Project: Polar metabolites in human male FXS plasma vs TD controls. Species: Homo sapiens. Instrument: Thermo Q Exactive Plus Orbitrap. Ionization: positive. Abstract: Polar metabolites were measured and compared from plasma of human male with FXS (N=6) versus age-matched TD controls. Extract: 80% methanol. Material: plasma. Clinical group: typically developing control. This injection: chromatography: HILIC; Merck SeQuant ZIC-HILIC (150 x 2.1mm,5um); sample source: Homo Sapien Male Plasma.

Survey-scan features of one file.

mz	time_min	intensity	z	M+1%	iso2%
194.129	9.62	1.7e5	-	-	-
213.123	9.62	1.7e5	-	-	-
230.150	9.62	1.3e5	-	-	-
165.102	9.62	1.2e5	-	-	-
144.102	9.62	9.3e4	-	-	-
161.128	9.62	8.7e4	-	-	-
101.108	9.62	8.4e4	-	-	-
88.095	9.62	7.4e4	-	-	-
312.213	9.62	6.8e4	-	-	-
277.062	9.62	6.5e4	-	-	-
138.055	9.62	6.4e4	-	-	-
120.081	9.62	5.8e4	-	-	-
170.081	9.62	5.5e4	-	-	-
863.493	9.62	4.6e4	-	-	-
177.102	9.64	1.9e5	-	-	-
212.139	9.64	1.6e5	-	-	-
176.118	9.64	1.2e5	-	-	-
908.888	9.64	1.1e5	-	-	-
966.663	9.64	1.1e5	-	-	-
222.112	9.64	7.8e4	-	-	-
231.181	9.64	6.3e4	-	-	-
328.207	9.64	5.3e4	-	-	-
863.396	9.64	5.0e4	-	-	-
103.123	9.64	4.9e4	-	-	-
180.044	9.64	4.6e4	-	-	-
959.269	9.67	1.7e5	-	-	-
193.155	9.67	1.2e5	-	-	-
182.129	9.67	1.0e5	-	-	-
527.158	9.67	8.2e4	-	-	-
118.123	9.67	6.2e4	-	-	-
73.085	9.67	6.2e4	-	-	-
244.066	9.67	5.4e4	-	-	-
959.438	9.69	1.8e5	-	-	-
166.086	9.69	8.1e4	-	-	-
154.097	9.69	7.7e4	-	-	-
138.066	9.69	7.0e4	-	-	-
326.228	9.69	6.8e4	-	-	-
144.138	9.69	6.7e4	-	-	-
489.113	9.69	6.6e4	-	-	-
168.113	9.69	5.8e4	-	-	-
388.341	9.69	4.4e4	-	-	-
188.092	9.69	4.0e4	-	-	-
132.149	9.72	1.4e5	-	-	-
119.118	9.72	1.0e5	-	-	-
247.106	9.72	8.2e4	-	-	-
164.128	9.72	6.7e4	-	-	-
140.071	9.72	5.3e4	-	-	-
122.086	9.72	5.0e4	-	-	-
150.112	9.72	4.6e4	-	-	-
908.941	9.74	1.3e5	-	-	-
119.085	9.74	9.2e4	-	-	-
155.118	9.74	9.0e4	-	-	-
239.160	9.74	7.0e4	-	-	-
238.176	9.74	5.5e4	-	-	-
214.099	9.74	5.3e4	-	-	-
959.325	9.77	1.5e5	-	-	-
146.129	9.77	1.1e5	-	-	-
163.144	9.77	4.9e4	-	-	-
220.925	9.79	1.1e5	-	-	-
966.493	9.81	1.4e5	-	-	-
915.574	9.81	1.3e5	-	-	-
213.160	9.81	6.5e4	-	-	-
417.376	9.81	4.8e4	-	-	-
181.097	9.84	9.5e4	-	-	-
142.106	9.84	6.8e4	-	-	-
111.044	9.84	5.5e4	-	-	-
129.055	9.84	4.4e4	-	-	-
104.111	9.86	2.7e5	-	-	-
339.037	9.89	2.4e5	-	-	-
361.019	9.89	8.1e4	-	-	-
203.006	9.89	6.3e4	-	-	-
104.099	9.89	6.3e4	-	-	-
174.160	9.89	6.3e4	-	-	-
182.165	9.89	6.1e4	-	-	-
218.984	9.89	6.0e4	-	-	-
158.165	9.89	5.5e4	-	-	-
166.064	9.89	5.0e4	-	-	-
120.066	9.89	4.1e4	-	-	-
966.606	9.91	1.3e5	-	-	-
387.150	9.91	1.2e5	-	-	-
966.772	9.91	9.8e4	-	-	-
182.084	9.91	8.0e4	-	-	-
104.073	9.91	6.9e4	-	-	-
212.212	9.93	6.5e4	-	-	-
131.082	9.96	1.3e5	-	-	-
118.082	9.96	8.8e4	-	-	-
316.190	9.98	1.7e5	-	-	-
124.043	9.98	9.3e4	-	-	-
133.076	9.98	8.0e4	-	-	-
114.078	9.98	6.2e4	-	-	-
295.150	10.01	2.5e5	-	-	-
447.990	10.01	2.0e5	-	-	-
205.155	10.01	1.8e5	-	-	-
104.097	10.01	1.1e5	-	-	-
143.039	10.01	8.2e4	-	-	-
492.988	10.03	1.8e5	-	-	-
851.837	10.03	1.2e5	-	-	-
431.983	10.03	1.1e5	-	-	-
222.116	10.03	8.0e4	-	-	-
119.086	10.03	7.3e4	-	-	-
